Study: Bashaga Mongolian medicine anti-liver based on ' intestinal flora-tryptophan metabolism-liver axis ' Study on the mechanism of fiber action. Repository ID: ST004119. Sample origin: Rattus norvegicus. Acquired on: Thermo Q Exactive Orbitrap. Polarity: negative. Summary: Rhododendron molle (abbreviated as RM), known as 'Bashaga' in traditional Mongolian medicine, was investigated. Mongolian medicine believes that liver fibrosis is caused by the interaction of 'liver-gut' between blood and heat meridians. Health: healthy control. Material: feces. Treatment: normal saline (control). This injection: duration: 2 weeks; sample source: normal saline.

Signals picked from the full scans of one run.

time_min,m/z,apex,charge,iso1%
1.69,163.9128,4.5e4,-,-
1.69,235.8437,4.4e4,-,-
1.69,320.8864,3.4e4,-,-
1.69,270.9154,3.1e4,-,-
1.69,201.9056,3.0e4,-,-
1.69,215.9363,2.9e4,-,-
1.69,237.8873,1.8e4,-,-
1.73,163.9279,1.0e5,-,-
1.73,268.5055,7.2e4,-,-
1.73,208.9360,7.1e4,-,-
1.73,362.8756,6.9e4,-,-
1.73,205.9151,5.8e4,-,-
1.73,244.8968,5.0e4,-,-
1.73,251.9494,4.6e4,-,-
1.73,219.8450,4.2e4,-,-
1.73,355.9436,4.0e4,-,-
1.73,192.9583,3.8e4,-,-
1.73,136.9087,3.7e4,-,-
1.73,174.8631,3.1e4,-,-
1.73,335.9789,3.1e4,-,-
1.73,220.8726,2.8e4,-,-
1.73,384.0787,2.5e4,-,-
1.73,170.9407,2.4e4,-,-
1.73,120.8977,2.2e4,-,-
1.73,157.9304,2.1e4,-,-
1.76,190.9278,3.1e5,-,-
1.76,216.8806,1.0e5,-,-
1.76,196.8846,9.7e4,-,-
1.76,204.8632,9.3e4,-,-
1.76,163.8965,9.0e4,-,-
1.76,268.9199,8.4e4,-,-
1.76,324.8463,7.8e4,-,-
1.76,189.8655,7.2e4,-,-
1.76,197.9018,6.3e4,-,-
1.76,161.8489,6.1e4,-,-
1.76,149.9121,5.7e4,-,-
1.76,187.8499,5.0e4,-,-
1.76,241.8824,5.0e4,-,-
1.76,172.8627,4.3e4,-,-
1.76,229.9156,4.1e4,-,-
1.76,308.9792,4.1e4,-,-
1.76,246.8641,3.9e4,-,-
1.76,178.9152,3.8e4,-,-
1.76,197.8891,3.7e4,-,-
1.76,323.1179,3.6e4,-,-
1.76,249.8920,3.6e4,-,-
1.76,165.8936,3.5e4,-,-
1.76,114.9504,3.4e4,-,-
1.76,369.8439,3.3e4,-,-
1.76,105.9346,3.2e4,-,-
1.76,295.8434,3.1e4,-,-
1.76,268.8127,2.9e4,-,-
1.76,159.8859,2.8e4,-,-
1.76,221.8745,2.6e4,-,-
1.76,216.9664,2.5e4,-,-
1.76,207.8318,2.5e4,-,-
1.76,275.9576,2.5e4,-,-
1.76,305.8406,2.5e4,-,-
1.76,338.8596,2.0e4,-,-
1.80,207.9182,1.3e5,-,-
1.80,179.9355,1.1e5,-,-
1.80,291.9889,9.4e4,-,-
1.80,213.9162,6.9e4,-,-
1.80,198.9359,6.8e4,-,-
1.80,259.8354,4.5e4,-,-
1.80,281.9600,4.2e4,-,-
1.80,183.9125,3.6e4,-,-
1.80,178.9770,3.2e4,-,-
1.80,197.9059,2.9e4,-,-
1.80,233.8432,2.8e4,-,-
1.80,341.8365,2.7e4,-,-
1.80,215.9262,2.5e4,-,-
1.80,161.8932,2.4e4,-,-
1.80,221.9023,1.8e4,-,-
1.80,310.8644,1.6e4,-,-
1.83,122.8930,3.4e5,-,-
1.83,207.8363,2.3e5,-,-
1.83,205.8392,2.2e5,-,-
1.83,125.8721,1.6e5,-,-
1.83,160.8411,1.4e5,-,-
1.83,162.8382,1.3e5,-,-
1.83,187.9411,1.3e5,-,-
1.83,247.8924,1.3e5,-,-
1.83,201.8015,1.2e5,-,-
1.83,102.9475,1.1e5,-,-
1.83,127.8691,1.0e5,-,-
1.83,232.9391,7.0e4,-,-
1.83,163.8460,6.4e4,-,-
1.83,217.8653,6.4e4,-,-
1.83,115.0025,6.0e4,-,-
1.83,214.8920,4.9e4,-,-
1.83,180.8989,4.9e4,-,-
1.83,241.9113,4.8e4,-,-
1.83,118.9316,4.5e4,-,-
1.83,291.8838,4.4e4,-,-
1.83,257.8565,4.2e4,-,-
1.83,326.8467,4.1e4,-,-
1.83,233.8795,4.0e4,-,-
1.83,196.9259,3.6e4,-,-
1.83,249.9289,3.3e4,-,-
